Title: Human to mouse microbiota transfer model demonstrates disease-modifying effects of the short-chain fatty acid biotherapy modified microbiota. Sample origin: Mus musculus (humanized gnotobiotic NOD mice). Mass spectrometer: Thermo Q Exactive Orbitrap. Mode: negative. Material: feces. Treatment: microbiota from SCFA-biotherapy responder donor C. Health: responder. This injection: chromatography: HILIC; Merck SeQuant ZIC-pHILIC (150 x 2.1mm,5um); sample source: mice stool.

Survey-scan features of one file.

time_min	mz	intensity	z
8.77	343.082	3.1e5	-
8.77	182.082	2.7e5	-
8.79	202.108	5.7e5	-
8.79	257.079	3.4e5	-
8.79	234.098	2.6e5	-
8.80	206.046	1.7e6	1
8.80	179.082	6.2e5	-
8.80	153.039	4.1e5	-
8.80	186.023	3.6e5	-
8.80	292.049	2.6e5	-
8.80	454.136	2.5e5	-
8.80	283.081	2.3e5	-
8.80	290.125	2.3e5	-
8.80	367.151	2.1e5	-
8.82	175.025	2.1e6	-
8.82	331.102	8.8e5	-
8.82	181.018	8.1e5	-
8.82	149.072	5.6e5	-
8.82	223.109	3.6e5	-
8.82	397.140	3.4e5	-
8.82	199.081	2.9e5	-
8.82	378.120	2.9e5	-
8.82	161.068	2.9e5	-
8.82	283.046	2.7e5	-
8.82	244.028	2.2e5	-
8.83	215.129	4.5e5	-
8.83	119.050	4.3e5	-
8.83	313.141	2.7e5	-
8.83	307.103	2.6e5	-
8.83	309.146	2.4e5	-
8.83	160.040	2.4e5	-
8.85	431.119	2.6e6	1
8.85	174.077	1.4e6	-
8.85	202.029	9.4e5	-
8.85	205.017	8.5e5	-
8.85	219.051	8.1e5	-
8.85	99.045	7.6e5	-
8.85	182.997	5.4e5	-
8.85	160.007	5.2e5	-
8.85	217.083	4.3e5	-
8.85	197.082	3.1e5	-
8.85	359.146	2.9e5	-
8.85	677.496	2.9e5	-
8.85	117.019	2.9e5	-
8.85	209.046	2.7e5	-
8.85	351.039	2.7e5	-
8.85	372.129	2.5e5	-
8.85	121.041	2.4e5	-
8.85	316.083	2.3e5	-
8.85	389.156	2.3e5	-
8.85	236.105	2.2e5	-
8.86	443.090	6.0e5	2
8.86	304.083	3.4e5	-
8.88	124.040	2.5e6	-
8.88	857.177	1.5e6	-
8.88	166.054	1.1e6	-
8.88	341.134	5.4e5	-
8.88	355.150	4.3e5	-
8.88	161.031	3.9e5	-
8.88	338.124	3.1e5	-
8.88	453.101	2.8e5	-
8.88	301.140	2.6e5	-
8.88	329.114	2.6e5	-
8.88	159.066	2.5e5	-
8.88	887.185	2.3e5	-
8.88	317.197	2.3e5	-
8.89	221.066	2.5e6	-
8.89	165.030	6.1e5	-
8.89	170.082	4.2e5	-
8.89	161.027	2.3e5	-
8.91	281.066	9.0e5	-
8.91	163.050	7.5e5	-
8.91	260.023	5.4e5	-
8.91	358.114	5.0e5	-
8.91	207.066	3.0e5	-
8.91	251.103	2.9e5	-
8.91	236.079	2.8e5	-
8.91	237.041	2.4e5	-
8.91	449.107	2.1e5	-
8.92	289.093	2.2e6	-
8.92	255.099	1.7e6	-
8.92	233.067	1.7e6	-
8.92	298.106	1.1e6	-
8.92	858.180	6.2e5	1
8.92	174.085	5.3e5	-
8.92	250.038	2.8e5	-
8.92	415.124	2.5e5	-
8.92	137.024	2.3e5	-
8.92	85.029	2.3e5	-
8.94	185.045	2.0e6	-
8.94	403.172	1.6e6	1
8.94	117.056	1.1e6	-
8.94	264.018	5.8e5	-
8.94	303.145	3.3e5	-
8.94	563.140	2.7e5	-
8.94	284.126	2.5e5	-
8.94	321.146	2.2e5	-
8.95	145.066	7.9e5	-
8.95	254.114	6.4e5	-
8.97	266.067	9.3e5	-
8.97	290.096	2.7e5	-
8.97	221.024	2.2e5	-
8.98	258.155	4.9e5	-
8.98	346.114	4.7e5	-
8.98	421.132	3.6e5	-
8.98	153.067	3.0e5	-
8.98	304.151	2.2e5	-
9.00	292.141	4.0e5	-
9.00	430.182	2.5e5	-
9.00	397.162	2.5e5	-
9.01	147.066	1.8e6	-
9.01	166.053	9.5e5	-
9.01	109.029	7.9e5	-
9.01	215.067	2.6e5	-
9.01	122.061	2.3e5	-
9.01	308.114	2.2e5	-
9.03	267.110	7.4e5	-
9.03	129.019	7.1e5	-
9.03	141.056	5.9e5	-
9.03	316.083	2.7e5	-
9.03	306.182	2.2e5	-
9.03	314.088	2.1e5	-
9.04	243.088	1.4e6	-
9.04	382.162	1.4e6	1
9.04	184.044	1.4e6	-
9.04	150.056	7.5e5	-
9.04	228.135	5.5e5	-
9.04	258.061	3.4e5	-
9.04	335.124	2.5e5	-
9.04	359.125	2.5e5	-
9.04	122.025	2.3e5	-
9.04	293.066	2.2e5	-
9.06	229.098	6.4e5	-
9.06	342.118	3.9e5	-
9.06	202.044	3.5e5	-
9.06	329.087	3.5e5	-
9.06	156.049	3.4e5	-
9.06	517.316	3.2e5	-
9.06	353.135	2.8e5	-
9.06	179.057	2.6e5	-
9.06	486.209	2.4e5	-
9.06	381.166	2.4e5	-
9.07	232.119	6.6e5	-
9.07	232.028	6.4e5	-
9.07	325.140	4.0e5	-
9.07	150.042	3.9e5	-
9.07	130.051	3.7e5	-
9.07	437.155	3.7e5	-
9.07	321.109	2.6e5	-
9.07	659.332	2.4e5	-
9.09	209.082	5.7e5	-
9.09	357.099	5.0e5	-
9.09	414.083	4.6e5	-
9.09	384.130	2.7e5	-
9.09	276.099	2.4e5	-
9.11	219.740	4.7e5	-
9.12	156.030	9.0e5	-
9.12	230.029	7.3e5	-
9.12	348.129	2.6e5	-
9.12	329.135	2.2e5	-
9.14	262.083	1.6e6	-
9.14	187.109	1.4e6	-
9.14	207.087	1.2e6	-
9.14	148.077	7.5e5	-
9.14	181.062	2.4e5	-
9.15	247.028	6.0e5	-
9.15	294.146	5.4e5	-
9.15	391.117	3.0e5	-
9.15	349.202	2.6e5	-
9.15	386.112	2.5e5	-
9.15	216.060	2.5e5	-
9.15	174.097	2.2e5	-
9.15	220.074	2.2e5	-
9.17	256.130	4.7e5	-
9.17	120.045	3.8e5	-
9.17	153.056	2.3e5	-
9.17	135.056	2.2e5	-
9.18	303.072	9.2e5	-
9.18	269.462	3.1e5	-
9.18	178.018	2.5e5	-
9.18	252.034	2.4e5	-
9.18	362.064	2.4e5	-
9.18	178.087	2.4e5	-
9.20	234.063	1.5e6	-
9.20	221.013	9.9e5	-
9.20	377.156	7.4e5	-
9.20	211.028	5.8e5	-
9.20	263.034	5.0e5	-
9.20	809.395	4.6e5	1
9.20	269.150	2.9e5	-
9.20	349.140	2.6e5	-
9.20	303.108	2.3e5	-
9.21	169.062	5.9e5	-
9.21	347.125	5.9e5	-
9.21	285.040	4.4e5	-
9.21	205.035	4.2e5	-
9.21	270.071	4.1e5	-
9.21	231.098	2.3e5	-
9.23	191.002	1.4e6	-
9.23	191.056	1.1e6	-
9.23	314.124	5.6e5	-
9.23	282.044	2.7e5	-
9.24	387.141	4.8e5	-
9.24	185.106	4.2e5	-
9.24	253.036	3.5e5	-
9.24	207.050	2.9e5	-
9.24	345.179	2.2e5	-
9.26	175.025	1.2e6	-
9.26	404.195	1.2e6	2
9.26	268.059	8.5e5	2
9.26	222.974	8.3e5	-
9.26	236.104	7.6e5	-
9.26	251.023	5.0e5	-
9.26	305.161	4.2e5	-
9.26	599.151	3.1e5	-
9.26	332.098	2.9e5	-
9.26	280.094	2.9e5	-
9.26	261.087	2.9e5	-
9.26	353.135	2.5e5	-
9.26	530.129	2.4e5	-
9.26	97.029	2.4e5	-
9.26	237.041	2.1e5	-
9.27	238.083	1.4e6	-
9.27	114.056	1.4e6	-
9.27	371.218	1.0e6	-
9.27	537.124	9.1e5	1
9.27	175.061	8.5e5	-
9.27	390.049	4.1e5	-
9.27	172.046	2.9e5	-
9.27	174.056	2.8e5	-
9.27	306.120	2.3e5	-
9.27	224.056	2.3e5	-
9.27	246.143	2.1e5	-
9.29	184.061	2.1e6	1
9.29	248.057	4.6e5	-
9.29	267.098	3.3e5	-
9.29	162.077	2.3e5	-
9.30	134.047	1.4e6	-
9.30	138.056	1.2e6	-
9.30	455.140	8.0e5	-
9.30	210.041	6.1e5	-
9.30	200.065	3.5e5	-
9.30	271.130	2.9e5	-
9.30	252.099	2.8e5	-
9.30	129.056	2.1e5	-
9.32	123.032	3.7e5	-
9.32	284.126	3.0e5	-
9.33	190.018	1.9e6	-
9.33	335.061	7.5e5	-
9.33	165.067	7.1e5	-
9.33	213.060	3.7e5	-
9.33	267.135	3.6e5	-
9.33	112.040	3.4e5	-
9.33	345.131	2.9e5	-
9.33	287.125	2.7e5	-
9.33	174.097	2.3e5	-
9.33	174.041	2.3e5	-
9.35	144.067	7.2e5	-
9.35	216.078	2.5e5	-
9.36	121.058	8.6e5	-
9.36	197.118	2.8e5	-
9.36	273.134	2.8e5	-
9.36	170.093	2.6e5	-
9.36	372.129	2.5e5	-
9.36	188.000	2.4e5	-
9.36	298.056	2.1e5	-
9.36	317.135	2.1e5	-
9.38	266.103	6.2e5	-
9.38	370.114	3.5e5	-
9.38	214.036	3.5e5	-
9.38	250.094	2.8e5	-
9.38	295.082	2.7e5	-
9.38	407.157	2.7e5	-
9.38	143.071	2.5e5	-
9.38	127.897	2.4e5	-
9.39	253.083	3.1e5	-
9.39	103.040	2.9e5	-
9.41	332.078	1.6e6	1
9.41	273.062	1.2e6	-
9.41	316.034	3.8e5	-
9.41	242.025	3.3e5	-
9.41	235.071	3.1e5	-
9.41	229.017	2.9e5	-
9.41	378.120	2.4e5	-
9.41	398.145	2.1e5	-
9.42	213.052	9.7e5	-
9.42	371.076	8.6e5	-
9.42	201.052	7.1e5	-
9.42	282.110	5.0e5	-
9.42	252.054	3.3e5	-
9.42	154.014	2.5e5	-
9.44	323.137	1.4e6	-
9.44	275.072	9.0e5	-
9.44	345.098	8.2e5	-
9.44	101.024	6.6e5	-
9.44	319.141	4.4e5	-
9.44	227.023	3.9e5	-
9.44	223.109	3.3e5	-
9.44	197.056	2.3e5	-
9.45	126.020	1.9e6	-
9.45	240.028	9.2e5	-
9.45	225.040	6.2e5	-
9.45	300.072	2.7e5	-
9.45	368.120	2.3e5	-
9.47	267.047	1.2e6	-
9.47	222.088	3.0e5	-
9.47	249.040	2.5e5	-
9.47	164.035	2.2e5	-
9.49	249.098	3.6e5	-
9.49	201.023	3.5e5	-
9.49	153.038	3.4e5	-
9.49	131.035	3.3e5	-
9.50	204.051	1.5e6	-
9.50	386.109	6.0e5	-
9.50	167.035	5.1e5	-
9.50	381.130	3.6e5	-
9.50	324.139	2.3e5	-
9.52	135.045	8.9e5	-
9.52	123.045	7.6e5	-
9.52	163.040	6.8e5	-
9.52	164.549	3.8e5	-
9.52	404.173	3.4e5	-
9.52	350.109	2.7e5	-
9.52	377.120	2.7e5	-
9.52	243.098	2.5e5	-
9.53	183.066	2.4e6	-
9.53	176.056	1.3e6	-
9.53	827.167	1.3e6	-
9.53	187.025	8.0e5	-
9.53	203.032	4.5e5	-
9.53	214.120	2.9e5	-
9.53	459.124	2.4e5	-
9.55	164.058	1.8e6	-
9.55	208.028	1.6e6	-
9.55	246.098	1.4e6	-
9.55	213.088	8.0e5	-
9.55	221.046	5.0e5	-
9.55	351.156	3.4e5	-
9.55	144.103	3.3e5	-
9.55	123.056	3.0e5	-
9.55	407.112	3.0e5	-
9.55	352.104	2.4e5	-
9.55	248.114	2.2e5	-
9.55	181.037	2.1e5	-
9.56	181.034	3.4e5	-
9.56	110.025	3.3e5	-
9.56	196.958	2.4e5	-
9.58	828.170	5.3e5	1
9.58	279.135	3.6e5	-
9.58	178.018	3.5e5	-
9.58	107.050	2.8e5	-
9.59	133.051	1.8e6	-
9.59	164.048	1.5e6	-
9.59	188.056	8.8e5	-
9.59	206.013	5.1e5	-
9.59	209.055	4.2e5	-
9.59	189.033	3.3e5	-
9.59	356.098	2.6e5	-
9.59	351.085	2.2e5	-
9.59	203.104	2.2e5	-
9.59	125.036	2.1e5	-
9.61	307.130	1.6e6	1
9.61	139.051	6.0e5	-
9.61	127.051	3.3e5	-
9.61	479.286	2.7e5	-
9.61	205.091	2.7e5	-
9.61	388.122	2.4e5	-
9.61	539.139	2.4e5	-
9.61	353.087	2.1e5	-
9.62	567.135	1.6e6	-
9.62	302.088	9.1e5	-
9.62	276.050	7.4e5	-
9.62	246.061	3.9e5	-
9.62	118.051	3.0e5	-
9.62	434.166	2.3e5	-
9.64	255.070	1.7e6	-
9.64	177.040	9.6e5	-
9.64	234.098	8.5e5	-
9.64	273.088	7.4e5	-
9.64	226.403	3.5e5	-
9.64	340.609	2.9e5	-
9.64	325.092	2.4e5	-
9.64	355.102	2.3e5	-
9.65	142.087	1.3e6	-
9.65	110.958	4.1e5	-
9.65	239.067	2.9e5	-
9.65	368.146	2.7e5	-
9.65	291.072	2.7e5	-
9.65	414.140	2.6e5	-
9.65	210.088	2.4e5	-
9.67	204.088	2.3e6	-
9.67	198.088	6.2e5	-
9.67	412.055	3.2e5	-
9.67	310.177	3.1e5	-
9.67	358.198	2.9e5	-
9.67	100.053	2.9e5	-
9.67	191.020	2.8e5	-
9.67	335.125	2.4e5	-
9.67	253.217	2.1e5	-
9.67	308.161	2.1e5	-
